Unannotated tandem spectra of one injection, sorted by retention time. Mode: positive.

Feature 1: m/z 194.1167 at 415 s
```text
(51.0247, 2)
(55.9371, 2)
(58.0729, 6)
(77.0405, 50)
(79.0545, 9)
(107.0481, 100)
(131.0043, 9)
(134.8953, 6)
(135.0442, 100)
(152.8956, 16)
```

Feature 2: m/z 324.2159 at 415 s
```text
(65.0471, 8)
(149.0249, 100)
(201.0470, 50)
(279.0949, 23)
(279.1027, 4)
```

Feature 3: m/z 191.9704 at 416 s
```text
(55.9377, 25)
(56.9462, 14)
(72.9396, 49)
(77.0403, 4)
(86.9521, 13)
(100.9304, 12)
(101.0373, 14)
(115.9604, 13)
(117.0533, 9)
(128.0523, 100)
(146.0605, 50)
```

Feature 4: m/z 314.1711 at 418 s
```text
(84.0465, 56)
(86.0982, 93)
(110.0560, 5)
(110.0649, 5)
(132.1003, 100)
(155.0742, 27)
(155.0844, 79)
(164.8699, 6)
(183.0684, 35)
(191.0034, 12)
(281.0442, 37)
```

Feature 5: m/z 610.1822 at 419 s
```text
(73.0503, 8)
(147.0659, 17)
(221.0815, 9)
(221.0927, 4)
(265.0038, 2)
(267.0027, 42)
(281.0530, 28)
(326.9714, 11)
(355.0703, 100)
(400.9868, 27)
(610.1893, 28)
```

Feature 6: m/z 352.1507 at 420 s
```text
(70.0629, 7)
(82.9916, 4)
(87.0589, 19)
(91.0577, 16)
(120.0822, 100)
(158.9281, 16)
(166.0862, 53)
(172.0745, 90)
(189.1014, 60)
(200.0616, 18)
(217.0925, 73)
(253.1456, 33)
(253.1658, 33)
(289.1157, 78)
```

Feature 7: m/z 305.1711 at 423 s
```text
(56.0543, 22)
(57.0392, 2)
(72.0849, 8)
(74.0625, 100)
(82.0622, 16)
(86.0979, 97)
(128.0693, 3)
(132.1010, 56)
(144.8633, 7)
(146.0822, 76)
(156.0713, 4)
(158.1235, 6)
(174.0742, 20)
(189.0684, 4)
```

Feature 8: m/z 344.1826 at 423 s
```text
(74.0634, 38)
(84.0432, 19)
(86.0978, 100)
(87.0968, 5)
(98.9855, 12)
(112.0773, 9)
(118.0752, 10)
(132.1021, 55)
(139.0840, 31)
(140.0177, 14)
(140.0704, 83)
(213.0882, 4)
(327.0536, 5)
(327.0643, 16)
(327.0974, 16)
```

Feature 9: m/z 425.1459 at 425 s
```text
(128.0597, 7)
(132.0891, 9)
(143.0844, 7)
(144.0796, 5)
(146.9712, 2)
(194.0787, 3)
(198.0853, 6)
(198.0953, 3)
(202.0918, 6)
(204.1030, 12)
(210.0952, 3)
(246.1164, 10)
(263.0611, 10)
(263.1263, 7)
(264.1104, 33)
(264.1299, 7)
(291.0505, 3)
(333.0318, 7)
(341.1462, 41)
(341.1662, 15)
(353.1380, 4)
(389.1664, 100)
(407.1605, 8)
```

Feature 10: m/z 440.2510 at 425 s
```text
(86.0987, 5)
(98.0554, 5)
(110.0721, 28)
(120.0814, 9)
(126.0577, 6)
(156.0783, 60)
(158.1148, 10)
(221.0640, 4)
(232.1170, 14)
(237.1227, 12)
(255.1490, 12)
(278.1120, 13)
(440.2466, 100)
```

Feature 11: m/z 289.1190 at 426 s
```text
(128.0660, 21)
(129.0696, 24)
(130.0601, 9)
(130.0718, 5)
(144.1033, 4)
(154.0662, 8)
(155.0732, 31)
(156.0763, 15)
(167.0657, 23)
(168.0798, 56)
(170.0941, 100)
(170.1151, 6)
(180.0776, 43)
(182.1013, 6)
(184.0711, 4)
(188.0529, 6)
(188.0713, 8)
(198.0962, 15)
(201.8821, 2)
(210.0976, 9)
(212.0754, 3)
(216.0972, 25)
(216.1051, 16)
(216.1122, 4)
(226.0795, 14)
(254.0781, 5)
(272.0810, 22)
(272.1017, 20)
```

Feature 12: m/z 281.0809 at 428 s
```text
(56.9686, 18)
(83.9749, 31)
(94.9852, 11)
(108.0126, 12)
(121.9904, 64)
(122.0284, 58)
(140.0003, 13)
(140.0387, 13)
(150.0201, 18)
(151.0334, 28)
(152.0376, 32)
(155.0268, 9)
(170.0491, 80)
(204.9893, 21)
(205.0156, 21)
(205.0641, 27)
(207.0423, 5)
(248.9733, 12)
(248.9877, 18)
(253.0835, 80)
(263.0659, 88)
(263.0787, 100)
(265.0221, 18)
(271.0954, 31)
```

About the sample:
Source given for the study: vinegar
Instrument: Agilent 5977B,  TripleTOF5600
Material: commercial vinegar
Data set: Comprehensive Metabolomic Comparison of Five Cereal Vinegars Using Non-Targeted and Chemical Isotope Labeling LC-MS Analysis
